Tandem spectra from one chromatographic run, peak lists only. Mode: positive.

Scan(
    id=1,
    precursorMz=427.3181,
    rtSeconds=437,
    mass=[120.0886, 131.0824, 189.1117, 191.1133, 201.1308, 239.1413, 255.1719, 279.2290, 285.1918, 289.1823, 321.2284, 409.3053, 425.2965, 427.3128],
    rel_int=[9, 9, 12, 13, 10, 10, 11, 13, 18, 11, 10, 17, 12, 100]
)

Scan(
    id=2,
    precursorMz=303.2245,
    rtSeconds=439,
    mass=[100.0413, 107.0714, 115.0727, 145.0936, 146.0417, 199.1697, 219.1323, 249.1491, 257.1916, 285.1969, 300.7227, 301.1772, 301.2216],
    rel_int=[43, 100, 12, 56, 29, 41, 24, 23, 31, 48, 20, 38, 30]
)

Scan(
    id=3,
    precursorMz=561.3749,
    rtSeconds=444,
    mass=[207.1024, 207.1315, 249.1426, 251.1234, 261.1091, 267.1546, 279.2335, 335.2084, 501.3437, 525.4625, 545.3977, 558.3397, 559.3615, 561.3713],
    rel_int=[17, 29, 42, 26, 17, 52, 15, 23, 16, 16, 21, 23, 35, 100]
)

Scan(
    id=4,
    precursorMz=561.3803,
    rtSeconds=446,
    mass=[165.0894, 207.0813, 207.1357, 249.1413, 261.1001, 267.1065, 267.1589, 335.2005, 443.2489, 542.2701, 558.4041, 559.3013, 559.3519, 559.4066],
    rel_int=[34, 22, 57, 100, 43, 29, 80, 23, 21, 22, 20, 29, 49, 34]
)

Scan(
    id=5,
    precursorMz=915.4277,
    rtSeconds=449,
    mass=[259.0321, 315.0935, 443.1709, 499.2396, 545.2470, 601.3111, 602.1665, 602.3145, 603.2842],
    rel_int=[10, 11, 2, 2, 4, 100, 2, 27, 4]
)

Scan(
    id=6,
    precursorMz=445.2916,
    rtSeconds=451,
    mass=[167.0684, 197.1319, 301.1493, 301.2130, 302.1294, 302.2139, 303.2130, 315.0866, 385.3077, 389.1785, 409.3461, 427.3605, 443.2966, 443.3352],
    rel_int=[5, 3, 5, 100, 4, 28, 5, 4, 3, 4, 3, 4, 6, 18]
)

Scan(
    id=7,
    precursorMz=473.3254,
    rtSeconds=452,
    mass=[149.0523, 149.1288, 173.8918, 195.0930, 196.1060, 243.1679, 245.2305, 261.1067, 301.2223, 302.2310, 329.1415, 345.2534, 471.3316, 473.3280],
    rel_int=[29, 23, 19, 100, 36, 18, 17, 33, 29, 17, 19, 17, 37, 31]
)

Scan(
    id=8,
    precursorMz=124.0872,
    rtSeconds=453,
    mass=[123.0852, 124.0467, 124.0886],
    rel_int=[15, 25, 100]
)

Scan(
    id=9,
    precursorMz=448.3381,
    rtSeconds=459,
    mass=[89.0401, 167.0995, 167.1101, 199.1599, 301.2132, 302.2120, 303.2375, 304.2459, 315.2741, 401.3320, 429.3487, 446.2236, 446.3568, 448.3361],
    rel_int=[4, 5, 5, 5, 5, 6, 4, 4, 4, 4, 5, 5, 8, 100]
)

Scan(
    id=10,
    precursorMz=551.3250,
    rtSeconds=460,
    mass=[109.0993, 213.1151, 227.1404, 371.0997, 421.1885, 449.2560, 451.2464, 531.3942, 548.3547, 549.2921, 549.3287, 549.3876, 549.4172, 551.3215],
    rel_int=[8, 7, 7, 7, 11, 7, 7, 12, 8, 12, 12, 11, 9, 100]
)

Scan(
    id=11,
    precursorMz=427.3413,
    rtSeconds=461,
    mass=[119.0785, 126.1284, 155.1268, 180.9779, 207.1775, 258.2189, 330.2631, 389.3432, 407.3440, 408.3380, 409.3089, 410.3607, 425.3126, 427.3378],
    rel_int=[6, 7, 7, 7, 7, 6, 6, 7, 7, 9, 9, 6, 16, 100]
)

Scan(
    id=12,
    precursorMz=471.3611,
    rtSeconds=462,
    mass=[91.0589, 137.1278, 173.1129, 184.1260, 193.0787, 201.1484, 242.1529, 293.2353, 301.2223, 435.3258, 453.3751, 456.2560, 469.3546, 471.3646],
    rel_int=[9, 10, 9, 11, 12, 11, 13, 11, 11, 9, 12, 10, 21, 100]
)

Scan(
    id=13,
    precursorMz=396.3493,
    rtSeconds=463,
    mass=[107.0896, 109.1000, 125.0658, 143.0754, 151.1448, 157.1070, 175.1554, 191.1758, 202.1473, 215.1168, 239.2399, 250.1753, 341.7069, 394.3138],
    rel_int=[68, 54, 97, 58, 65, 61, 62, 50, 50, 54, 100, 51, 58, 52]
)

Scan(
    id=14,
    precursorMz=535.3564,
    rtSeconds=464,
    mass=[119.0867, 121.1026, 126.0492, 195.0990, 195.1195, 224.1790, 311.2443, 495.3161, 519.3458, 532.4162, 533.3066, 533.3616, 533.4567, 535.3585],
    rel_int=[5, 5, 6, 5, 6, 8, 7, 7, 6, 6, 12, 24, 8, 100]
)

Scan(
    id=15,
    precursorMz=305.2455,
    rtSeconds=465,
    mass=[145.0887, 163.1496, 202.1548, 263.1006, 265.2452, 303.2071, 305.2499],
    rel_int=[28, 11, 4, 4, 8, 12, 100]
)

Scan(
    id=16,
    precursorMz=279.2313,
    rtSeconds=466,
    mass=[95.0580, 95.0855, 123.1204, 135.1157, 151.1180, 153.1281, 155.0788, 177.1459, 181.1212, 209.1540, 217.2059, 218.0804, 225.1695, 233.1399],
    rel_int=[79, 98, 74, 66, 86, 100, 63, 55, 63, 88, 80, 57, 91, 58]
)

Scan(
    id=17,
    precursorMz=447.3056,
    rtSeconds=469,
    mass=[109.1065, 167.0596, 189.1479, 191.1746, 275.2073, 301.2085, 303.2245, 304.2364, 353.2838, 445.1999, 445.2380, 445.3112, 445.3484, 447.3076],
    rel_int=[7, 11, 7, 7, 7, 8, 100, 26, 8, 28, 21, 10, 29, 14]
)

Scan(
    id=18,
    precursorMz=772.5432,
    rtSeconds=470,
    mass=[184.0729, 185.0758, 754.5405, 755.5474, 756.5368, 769.5544, 770.4862, 770.5357, 772.5406],
    rel_int=[100, 3, 23, 10, 3, 2, 2, 2, 15]
)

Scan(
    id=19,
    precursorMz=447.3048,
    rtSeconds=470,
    mass=[133.1043, 165.1395, 167.0588, 179.0555, 179.0814, 303.1156, 303.2298, 304.2151, 304.2364, 382.3498, 427.3453, 428.3603, 445.1687, 445.2279],
    rel_int=[5, 7, 8, 5, 6, 6, 100, 13, 28, 5, 6, 7, 8, 24]
)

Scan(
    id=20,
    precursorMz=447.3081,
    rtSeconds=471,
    mass=[137.0901, 137.1389, 167.0680, 187.0683, 303.1738, 303.2262, 304.2286, 305.1904, 315.0767, 375.3313, 445.1738, 445.2319, 445.2917, 445.3480],
    rel_int=[5, 5, 14, 5, 9, 100, 19, 7, 5, 5, 7, 24, 14, 10]
)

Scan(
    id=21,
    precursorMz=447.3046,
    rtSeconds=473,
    mass=[83.0899, 95.0876, 197.1324, 205.1525, 243.1246, 287.1885, 303.1826, 303.2299, 315.0959, 385.2978, 429.3175, 445.2328, 445.3157, 445.3679],
    rel_int=[16, 16, 15, 17, 16, 15, 28, 81, 26, 20, 18, 100, 27, 23]
)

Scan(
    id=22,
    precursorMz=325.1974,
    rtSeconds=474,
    mass=[93.0690, 105.0772, 109.0999, 125.0974, 139.1121, 149.1348, 163.1479, 167.1828, 247.2392, 265.2550, 281.1791, 283.2610, 284.2719, 325.1991],
    rel_int=[2, 2, 3, 2, 2, 2, 4, 2, 4, 7, 2, 4, 3, 100]
)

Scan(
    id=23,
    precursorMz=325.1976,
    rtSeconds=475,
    mass=[122.0716, 128.1099, 129.1585, 156.1422, 157.1265, 171.1398, 177.1617, 184.1558, 247.2428, 265.2138, 265.2570, 269.1430, 283.2485, 325.1963],
    rel_int=[6, 5, 4, 4, 4, 9, 8, 6, 9, 8, 6, 7, 4, 100]
)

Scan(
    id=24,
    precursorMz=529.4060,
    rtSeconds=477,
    mass=[176.1485, 211.1745, 225.1178, 227.1274, 228.1280, 235.1833, 245.1419, 257.2134, 339.2550, 339.2961, 437.3459, 455.3552, 468.3589, 510.4129],
    rel_int=[78, 50, 57, 88, 96, 53, 67, 82, 67, 80, 67, 54, 100, 60]
)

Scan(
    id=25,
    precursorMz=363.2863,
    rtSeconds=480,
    mass=[121.0997, 151.0871, 177.1283, 190.0278, 213.0203, 222.1946, 222.9777, 239.1497, 243.0990, 277.2180, 327.2484, 345.2630, 348.2963, 361.3236],
    rel_int=[35, 54, 56, 46, 65, 35, 14, 37, 36, 100, 28, 29, 17, 14]
)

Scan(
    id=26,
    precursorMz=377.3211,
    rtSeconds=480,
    mass=[85.1035, 111.1123, 139.1390, 151.0943, 157.0639, 157.0966, 159.1211, 195.1216, 237.1697, 254.1895, 293.2323, 358.2523, 375.2990, 377.3234],
    rel_int=[16, 19, 14, 12, 16, 22, 16, 21, 14, 13, 15, 13, 48, 100]
)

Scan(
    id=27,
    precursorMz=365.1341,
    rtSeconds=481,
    mass=[111.1207, 135.1189, 145.1036, 147.1140, 159.1162, 166.0679, 179.1430, 199.1505, 235.1688, 253.1112, 277.2085, 278.2169, 363.2878, 365.1339],
    rel_int=[2, 2, 4, 3, 2, 2, 4, 3, 3, 2, 4, 2, 9, 100]
)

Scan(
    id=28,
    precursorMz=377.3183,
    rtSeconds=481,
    mass=[155.0876, 157.1112, 159.1107, 183.1230, 209.1360, 213.1549, 223.1712, 251.1932, 253.1969, 361.3042, 375.2417, 375.2791, 375.4090, 377.3165],
    rel_int=[14, 15, 32, 23, 13, 13, 17, 16, 19, 14, 13, 22, 17, 100]
)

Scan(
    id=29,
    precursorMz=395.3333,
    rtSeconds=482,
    mass=[125.1385, 153.1739, 184.1196, 191.1889, 203.1722, 211.1472, 251.1773, 255.2086, 269.2303, 375.3130, 379.3320, 393.3275, 393.3583, 395.3288],
    rel_int=[58, 42, 42, 56, 51, 60, 69, 76, 48, 42, 50, 61, 86, 100]
)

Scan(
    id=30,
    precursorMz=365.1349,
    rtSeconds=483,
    mass=[145.0760, 149.0318, 213.1634, 227.1116, 247.2290, 250.2371, 259.1895, 264.1941, 277.2152, 278.2229, 347.2957, 363.2834, 363.3289, 365.1358],
    rel_int=[4, 4, 3, 3, 3, 4, 3, 3, 11, 4, 3, 15, 4, 100]
)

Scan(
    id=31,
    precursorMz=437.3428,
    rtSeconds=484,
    mass=[153.0401, 154.1305, 171.1169, 174.1269, 189.1272, 212.1543, 276.2333, 417.3259, 418.3735, 419.2999, 419.3263, 420.3249, 435.3672, 437.3382],
    rel_int=[2, 2, 2, 2, 2, 2, 2, 2, 3, 2, 3, 2, 2, 100]
)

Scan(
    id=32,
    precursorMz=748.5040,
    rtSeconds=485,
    mass=[313.2722, 445.1808, 467.3573, 507.3879, 573.4859, 574.4914, 589.4825, 590.3862, 590.4878, 630.4122, 714.5116, 715.5126, 730.4697, 746.5270],
    rel_int=[30, 67, 42, 32, 94, 45, 52, 41, 29, 40, 100, 41, 27, 29]
)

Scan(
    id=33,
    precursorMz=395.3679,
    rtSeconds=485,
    mass=[93.0652, 111.0909, 125.1345, 135.1200, 159.0997, 215.1903, 253.2095, 269.2228, 277.3029, 289.2888, 298.2823, 336.3012, 393.3431, 395.3683],
    rel_int=[16, 21, 17, 16, 17, 16, 17, 30, 15, 30, 25, 15, 83, 100]
)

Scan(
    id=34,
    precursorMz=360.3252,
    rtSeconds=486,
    mass=[105.0697, 120.0789, 122.0872, 162.9544, 163.0646, 164.1744, 178.0788, 225.1636, 243.2095, 261.2207, 267.2041, 297.7660],
    rel_int=[100, 35, 58, 47, 73, 23, 42, 39, 29, 35, 29, 32]
)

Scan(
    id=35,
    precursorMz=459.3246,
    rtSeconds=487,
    mass=[113.0590, 182.1531, 185.0972, 219.1781, 232.0263, 243.2125, 256.2167, 411.3673, 439.3509, 441.3745, 456.3639, 457.2659, 457.3681, 459.3284],
    rel_int=[5, 6, 5, 6, 5, 7, 5, 9, 11, 8, 6, 5, 12, 100]
)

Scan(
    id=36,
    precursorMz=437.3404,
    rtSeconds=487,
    mass=[95.0884, 97.0995, 121.1032, 156.0515, 157.1118, 221.1455, 259.2230, 285.1995, 291.3357, 296.1572, 313.2456, 327.2455, 421.3931, 435.2794],
    rel_int=[59, 72, 100, 91, 97, 62, 55, 95, 67, 60, 54, 59, 59, 83]
)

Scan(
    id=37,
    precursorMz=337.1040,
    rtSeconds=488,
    mass=[93.0498, 112.1146, 135.1149, 145.1062, 167.0862, 184.1608, 198.1752, 255.0431, 268.2638, 282.2845, 317.2219, 318.2521, 335.2736, 337.1039],
    rel_int=[4, 5, 4, 3, 4, 6, 3, 3, 3, 5, 4, 3, 3, 100]
)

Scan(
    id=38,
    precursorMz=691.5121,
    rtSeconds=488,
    mass=[117.0953, 244.1635, 353.2321, 371.2454, 389.2395, 409.2565, 505.3501, 563.3701, 675.4899, 689.3553, 689.4294, 689.4702, 689.5025, 691.5111],
    rel_int=[11, 5, 7, 5, 4, 9, 5, 9, 5, 5, 6, 13, 10, 100]
)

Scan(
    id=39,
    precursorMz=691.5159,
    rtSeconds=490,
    mass=[117.0856, 175.1275, 276.2191, 335.2468, 339.2896, 351.2054, 410.2519, 447.2939, 534.3788, 688.4717, 689.4038, 689.4476, 689.4981, 691.5140],
    rel_int=[9, 11, 5, 6, 7, 4, 5, 4, 5, 7, 7, 13, 29, 100]
)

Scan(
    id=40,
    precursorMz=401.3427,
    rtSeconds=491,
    mass=[157.0636, 161.1299, 173.1330, 185.1390, 187.1070, 201.1333, 204.1884, 233.2265, 237.1677, 275.2501, 299.2743, 381.3619, 399.2945, 399.3529],
    rel_int=[61, 63, 65, 60, 86, 68, 74, 59, 63, 71, 92, 92, 89, 100]
)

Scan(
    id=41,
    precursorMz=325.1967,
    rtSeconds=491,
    mass=[97.0945, 123.1212, 137.1257, 151.1435, 256.2562, 267.2596, 268.2733, 270.1513, 285.1825, 285.2782, 286.2862, 303.2714, 303.2861, 325.1955],
    rel_int=[6, 7, 10, 6, 32, 18, 11, 5, 5, 58, 8, 7, 7, 100]
)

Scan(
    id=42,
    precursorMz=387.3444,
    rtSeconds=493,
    mass=[105.0680, 106.0739, 122.0937, 136.0763, 167.1435, 169.1207, 177.0999, 232.1528, 263.2379, 327.3408, 351.3197, 371.3372, 385.2502, 385.2997],
    rel_int=[100, 33, 36, 37, 38, 32, 41, 36, 37, 31, 40, 38, 38, 61]
)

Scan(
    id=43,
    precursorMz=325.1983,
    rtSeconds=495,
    mass=[97.0967, 98.1037, 111.1200, 127.0790, 185.1349, 187.1553, 208.1408, 257.2591, 269.1434, 285.2764, 303.2947, 323.1971, 323.3312, 325.2020],
    rel_int=[6, 10, 6, 7, 8, 9, 5, 4, 5, 11, 12, 5, 9, 100]
)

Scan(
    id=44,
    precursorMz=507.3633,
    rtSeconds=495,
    mass=[147.1181, 195.0773, 224.1758, 228.1497, 229.1437, 230.1780, 287.1887, 336.2404, 391.1925, 399.3485, 491.3433, 505.3575, 505.4405, 507.3639],
    rel_int=[17, 11, 13, 9, 12, 13, 11, 9, 11, 12, 16, 26, 14, 100]
)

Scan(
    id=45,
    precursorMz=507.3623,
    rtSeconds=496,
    mass=[97.0558, 97.1052, 113.0979, 195.0978, 223.1761, 227.1211, 229.1909, 265.2123, 461.4384, 491.3703, 504.4086, 505.2712, 505.3690, 507.3597],
    rel_int=[20, 18, 16, 41, 28, 19, 23, 16, 16, 19, 21, 16, 39, 100]
)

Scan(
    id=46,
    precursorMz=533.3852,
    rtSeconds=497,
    mass=[91.0582, 195.0992, 207.0685, 221.2084, 243.1059, 245.1488, 251.1277, 253.1992, 277.1246, 277.2132, 279.2282, 297.0955, 531.4083, 533.3879],
    rel_int=[11, 14, 7, 6, 7, 8, 7, 6, 6, 7, 7, 6, 32, 100]
)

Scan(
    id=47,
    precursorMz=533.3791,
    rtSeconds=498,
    mass=[95.0837, 96.0584, 195.0769, 195.0993, 206.1962, 221.1188, 249.1183, 252.1114, 252.2175, 340.2711, 517.3887, 531.3837, 531.4097, 533.3770],
    rel_int=[3, 4, 4, 19, 4, 6, 4, 3, 5, 4, 4, 8, 7, 100]
)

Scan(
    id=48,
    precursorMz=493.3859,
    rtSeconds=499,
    mass=[91.0543, 95.0510, 95.0867, 109.1015, 155.0958, 155.1133, 163.1380, 209.1631, 235.1322, 475.3583, 490.3846, 491.3508, 491.3986, 493.3924],
    rel_int=[9, 8, 9, 14, 9, 9, 8, 16, 8, 10, 22, 27, 30, 100]
)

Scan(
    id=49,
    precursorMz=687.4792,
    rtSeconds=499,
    mass=[223.0237, 249.0010, 277.2140, 295.0108, 313.0148, 373.2198, 425.1344, 445.2483, 481.2004, 555.2778, 599.4002, 600.4022, 685.4405, 687.4796],
    rel_int=[20, 34, 19, 48, 30, 17, 26, 18, 18, 16, 17, 22, 22, 100]
)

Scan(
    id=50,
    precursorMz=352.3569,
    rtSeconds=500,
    mass=[88.1131, 137.1174, 141.0850, 184.1583, 198.1585, 202.1297, 212.2002, 240.2245, 265.2519, 282.2809, 312.3288, 313.3358, 335.3060, 352.3573],
    rel_int=[12, 5, 6, 5, 6, 7, 5, 4, 6, 5, 5, 8, 4, 100]
)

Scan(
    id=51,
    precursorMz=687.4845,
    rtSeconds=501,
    mass=[248.9850, 294.9939, 295.0182, 358.2425, 425.1507, 445.2289, 481.2033, 557.3409, 571.3608, 572.3614, 599.3885, 685.4547, 685.4867, 687.4867],
    rel_int=[11, 13, 15, 11, 18, 13, 15, 25, 13, 13, 15, 11, 27, 100]
)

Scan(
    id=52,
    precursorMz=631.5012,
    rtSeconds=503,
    mass=[235.1044, 261.1137, 275.1992, 277.2150, 278.2182, 335.2526, 337.2667, 339.2924, 351.2356, 351.2641, 613.4888, 614.4858, 629.4377, 629.4763],
    rel_int=[30, 32, 42, 63, 35, 31, 62, 56, 35, 37, 100, 60, 39, 36]
)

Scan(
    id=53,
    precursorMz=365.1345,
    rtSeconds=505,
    mass=[109.0986, 211.1199, 235.2006, 253.1458, 266.2313, 297.2312, 310.1571, 363.3556, 365.1345],
    rel_int=[6, 3, 4, 3, 6, 7, 3, 5, 100]
)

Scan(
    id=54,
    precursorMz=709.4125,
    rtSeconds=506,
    mass=[411.3611, 420.1331, 465.1356, 505.2700, 577.2618, 579.2465, 579.2839, 651.3338, 653.3464, 654.3529, 707.1986, 707.3961, 707.5208, 709.4076],
    rel_int=[2, 3, 3, 3, 3, 3, 3, 9, 6, 2, 4, 74, 7, 100]
)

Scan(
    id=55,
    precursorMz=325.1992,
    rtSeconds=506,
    mass=[130.0891, 189.1189, 256.2479, 269.0953, 286.2878, 309.1845, 323.1258, 325.1988],
    rel_int=[6, 8, 10, 3, 2, 6, 2, 100]
)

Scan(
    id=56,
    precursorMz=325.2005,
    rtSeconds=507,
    mass=[101.0613, 137.0866, 168.1457, 174.0858, 181.1672, 202.1459, 269.1399, 283.0874, 285.2803, 290.7787, 291.1530, 323.1900, 323.3328],
    rel_int=[100, 67, 41, 74, 76, 80, 48, 45, 59, 39, 98, 55, 88]
)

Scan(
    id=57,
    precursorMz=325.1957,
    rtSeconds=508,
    mass=[177.1635, 193.1168, 267.0673, 267.2652, 268.2092, 269.1162, 323.2989],
    rel_int=[88, 94, 91, 57, 42, 95, 100]
)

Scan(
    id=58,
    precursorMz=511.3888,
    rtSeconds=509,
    mass=[93.0746, 201.1014, 229.1468, 230.1261, 230.1517, 255.1546, 323.2903, 324.2608, 324.3040, 337.2812, 356.3432, 493.3936, 494.3997, 508.3910],
    rel_int=[14, 17, 100, 35, 18, 17, 89, 27, 23, 22, 17, 48, 16, 20]
)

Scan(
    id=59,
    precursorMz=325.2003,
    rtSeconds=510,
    mass=[139.1172, 167.0626, 169.1205, 175.1045, 269.1267, 281.1199, 289.7981, 323.2351],
    rel_int=[76, 100, 83, 64, 79, 53, 30, 36]
)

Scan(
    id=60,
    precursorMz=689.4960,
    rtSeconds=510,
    mass=[225.0262, 251.0133, 271.1680, 293.1379, 315.0373, 339.2877, 375.2496, 427.1676, 559.3548, 573.3749, 574.3817, 671.4623, 687.4792, 689.4948],
    rel_int=[17, 17, 18, 14, 36, 16, 16, 14, 21, 17, 20, 17, 68, 100]
)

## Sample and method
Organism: Homo sapiens
Instrument: maXis
Preparation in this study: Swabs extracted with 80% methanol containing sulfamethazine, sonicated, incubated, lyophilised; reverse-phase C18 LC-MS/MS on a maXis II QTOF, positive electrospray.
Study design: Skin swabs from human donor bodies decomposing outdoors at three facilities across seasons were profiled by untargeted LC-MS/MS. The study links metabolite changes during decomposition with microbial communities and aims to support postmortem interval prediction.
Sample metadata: clinical group: deceased; treatment: decomposition of donor body outdoors; extract: 80% methanol; material: skin swab; method: reverse phase C18, positive ESI, maXis II
Study: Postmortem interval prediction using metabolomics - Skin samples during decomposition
